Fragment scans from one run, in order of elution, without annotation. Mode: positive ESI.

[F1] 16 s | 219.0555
TALL [above 30% of base peak]: 98.9778; 130.9998; 134.0585; 158.0404; 160.1061; 175.9986; 177.0074; 184.1107; 200.0435; 216.9042

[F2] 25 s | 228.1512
TALL [above 30% of base peak]: 80.9342; 121.0708; 145.9876; 156.9860; 159.1176; 165.1431; 167.0700; 183.1449; 193.9790; 209.0681

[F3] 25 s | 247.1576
TALL [above 30% of base peak]: 118.0981; 128.9623; 130.0494; 137.0959; 161.0766; 184.0914; 185.0485; 200.0656; 230.1122; 245.1922

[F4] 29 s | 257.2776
TALL [above 30% of base peak]: 142.0116; 166.0832; 195.0978; 196.1109; 197.0512; 234.0445; 239.0395; 239.1473; 242.1479; 255.0335

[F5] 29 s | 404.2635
TALL [above 30% of base peak]: 133.0693; 163.0757; 170.0718; 228.1190; 229.1142; 247.1344; 257.0301; 316.9908; 362.1989; 390.3514

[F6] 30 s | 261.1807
TALL [above 30% of base peak]: 131.0681; 201.2018; 209.1172; 218.9868; 220.9792; 225.0298; 232.9619; 243.1299; 259.0633; 259.0857

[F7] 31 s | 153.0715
TALL [above 30% of base peak]: 109.0649; 110.9748; 112.0044; 113.9611; 126.0635; 134.9814 | SHORT [below 10%]: 89.9511

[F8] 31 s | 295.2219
TALL [above 30% of base peak]: 160.1350; 293.2400 | MEDIUM [10-30%]: 126.8266; 142.1297; 156.8913; 219.0457; 239.2289; 244.0966; 279.2134; 292.8879

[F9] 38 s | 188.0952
TALL [above 30% of base peak]: 106.9635; 115.0517; 127.0149; 141.0858; 144.0796; 145.9324; 146.0545; 166.0908; 167.9786; 169.1180

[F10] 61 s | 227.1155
TALL [above 30% of base peak]: 132.9867; 133.1014; 152.9973; 159.9749; 169.0845; 186.9561; 199.1352; 209.0971; 209.1575; 225.1433

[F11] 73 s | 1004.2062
TALL [above 30% of base peak]: 504.1058; 676.6443; 690.3485; 716.7191; 943.9763 | MEDIUM [10-30%]: 621.0670; 625.0659; 814.3790; 867.4305; 965.4702

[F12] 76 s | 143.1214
TALL [above 30% of base peak]: 98.1012; 107.0893; 114.1248; 125.0960; 128.9579

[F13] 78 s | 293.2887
TALL [above 30% of base peak]: 100.0703; 135.0046; 142.1262; 155.0249; 160.1008; 161.1348; 183.0958; 269.3200; 277.1059; 293.2867

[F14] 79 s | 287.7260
TALL [above 30% of base peak]: 115.0940; 133.0600; 149.0973; 166.0086; 173.0772; 183.1340; 193.9984; 225.1048; 245.0023; 279.1567

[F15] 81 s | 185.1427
TALL [above 30% of base peak]: 141.9548; 167.0668; 169.0482; 183.0994 | MEDIUM [10-30%]: 76.0197; 119.1277; 128.9352; 143.1025; 165.0833; 166.0703

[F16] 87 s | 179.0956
TALL [above 30% of base peak]: 113.9674; 125.9361; 140.9535; 141.9523; 143.9342; 158.9721; 161.9948; 179.0954

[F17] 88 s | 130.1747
TALL [above 30% of base peak]: 92.3364

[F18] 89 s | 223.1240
TALL [above 30% of base peak]: 182.0612; 185.0053; 187.0954; 189.1234; 192.1293; 193.0490; 195.0672; 204.9822; 205.0250 | SHORT [below 10%]: 138.9770

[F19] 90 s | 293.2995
TALL [above 30% of base peak]: 123.0407; 125.1311; 139.0461; 160.1276; 161.0563; 235.1354; 239.1008; 266.2682; 272.1521; 291.0915

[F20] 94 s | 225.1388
TALL [above 30% of base peak]: 111.1216; 136.0796; 139.1166; 160.9959; 165.0179; 182.9823; 183.0938; 185.9810; 191.0715; 195.1228

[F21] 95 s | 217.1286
TALL [above 30% of base peak]: 81.0166; 125.0155; 149.0088; 194.9366; 195.9353; 199.0901; 200.9760; 208.0565 | MEDIUM [10-30%]: 100.0065

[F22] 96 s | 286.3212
TALL [above 30% of base peak]: 125.0912; 141.0882; 145.1258; 145.9661; 208.1283; 220.9940; 225.1104; 235.2272; 243.0065; 284.3010

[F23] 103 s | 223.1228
TALL [above 30% of base peak]: 113.9567; 159.9670; 175.0278; 182.9692; 183.9805; 188.9753; 199.9388; 205.0360; 216.0543; 220.8398

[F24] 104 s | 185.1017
TALL [above 30% of base peak]: 101.0359; 113.9610; 118.9386; 125.0622; 127.0369; 141.9571; 155.0197; 165.0876; 182.9480; 183.0984

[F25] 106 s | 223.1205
TALL [above 30% of base peak]: 102.9574; 132.0747; 132.9728; 161.1448; 161.9846; 170.0717; 179.8448; 199.9924; 200.9674; 221.0856

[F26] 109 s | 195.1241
TALL [above 30% of base peak]: 121.0403; 128.9873; 154.9630; 154.9952; 155.0324; 168.1129; 179.1754; 184.9837; 192.0301; 193.0795

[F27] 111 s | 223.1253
TALL [above 30% of base peak]: 107.9225; 137.0188; 140.0027; 140.9745; 159.9670; 169.1125; 177.0105; 180.9000; 201.1392; 207.0991

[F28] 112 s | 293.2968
TALL [above 30% of base peak]: 123.0454; 160.1372; 231.1031; 233.8887; 245.0921; 277.2709; 291.0866 | MEDIUM [10-30%]: 103.0501; 208.0188; 253.8742

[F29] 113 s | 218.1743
TALL [above 30% of base peak]: 114.0609; 125.9874; 140.0428; 144.0811; 148.9163; 155.0470; 167.1078; 178.9861; 183.0952; 196.0382

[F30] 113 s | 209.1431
TALL [above 30% of base peak]: 94.0769; 107.0581; 135.0877; 143.9819; 178.1139; 183.9725; 190.8760; 195.0531

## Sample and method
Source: Homo sapiens
Mass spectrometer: maXis
Study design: Skin swabs from many body sites of two healthy volunteers were analysed by LC-MS/MS to map the molecular composition of the skin surface in 3D. Beauty products used by the subjects and blanks are also included.
Material: skin swab
Clinical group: healthy
Extract: ethanol-water (1:1)
Method: electrospray ionization (positive), C18 reverse phase, maXis Impact
Study: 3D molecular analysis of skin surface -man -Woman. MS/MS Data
